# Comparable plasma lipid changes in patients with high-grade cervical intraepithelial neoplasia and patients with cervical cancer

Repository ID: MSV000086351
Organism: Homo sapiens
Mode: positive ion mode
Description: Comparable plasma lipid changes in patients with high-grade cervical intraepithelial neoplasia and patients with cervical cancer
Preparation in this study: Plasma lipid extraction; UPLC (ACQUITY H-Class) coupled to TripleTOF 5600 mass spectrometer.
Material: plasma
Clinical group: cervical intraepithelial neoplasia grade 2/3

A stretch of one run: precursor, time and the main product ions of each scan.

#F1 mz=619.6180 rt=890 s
{"peak_list": [[619.360, 9], [619.402, 19], [619.430, 38], [619.448, 33], [619.511, 33], [619.525, 33], [619.539, 23], [619.550, 33], [619.571, 38], [619.581, 24], [619.602, 72], [619.613, 72], [619.627, 100], [619.634, 62], [619.648, 38]]}

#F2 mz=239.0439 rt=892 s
{"peak_list": [[138.002, 29], [162.001, 25], [179.021, 50], [179.025, 100], [179.030, 57], [180.994, 50], [239.044, 90]]}

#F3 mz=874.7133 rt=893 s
{"peak_list": [[770.593, 17], [874.700, 100], [874.709, 78], [874.721, 67]]}

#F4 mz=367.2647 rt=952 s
{"peak_list": [[88.111, 80], [88.115, 59], [89.114, 17], [89.117, 21], [89.119, 25], [367.264, 100], [367.270, 67]]}

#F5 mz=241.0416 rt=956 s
{"peak_list": [[139.992, 22], [139.997, 22], [163.997, 22], [180.994, 17], [181.020, 100], [181.024, 50], [181.028, 55], [181.974, 17], [181.980, 22], [182.993, 28], [241.038, 55], [241.042, 72]]}

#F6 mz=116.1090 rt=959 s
{"peak_list": [[72.081, 5], [74.098, 100]]}

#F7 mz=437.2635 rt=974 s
{"peak_list": [[59.061, 14], [181.023, 34], [377.119, 14], [377.135, 24], [377.193, 14], [437.264, 100]]}

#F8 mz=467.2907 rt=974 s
{"peak_list": [[183.024, 21], [409.189, 14], [409.229, 21], [450.096, 21], [467.292, 100]]}

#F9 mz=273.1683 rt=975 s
{"peak_list": [[59.060, 10], [59.065, 10], [83.030, 5], [83.055, 5], [107.968, 5], [123.069, 5], [131.117, 5], [139.927, 5], [141.997, 5], [156.946, 5], [169.182, 5], [172.137, 5], [187.012, 5], [214.990, 10], [215.001, 35], [215.005, 45], [273.167, 100], [273.172, 70]]}

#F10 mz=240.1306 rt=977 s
{"peak_list": [[127.084, 67], [179.030, 33], [180.030, 59], [181.999, 33], [240.129, 100]]}

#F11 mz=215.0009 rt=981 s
{"peak_list": [[59.063, 25], [59.070, 10], [139.925, 10], [156.950, 15], [157.031, 15], [173.130, 15], [197.043, 10], [198.126, 10], [215.003, 100]]}

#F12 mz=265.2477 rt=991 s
{"peak_list": [[149.022, 54], [149.025, 44], [205.083, 28], [247.242, 25], [265.246, 100], [265.251, 82]]}
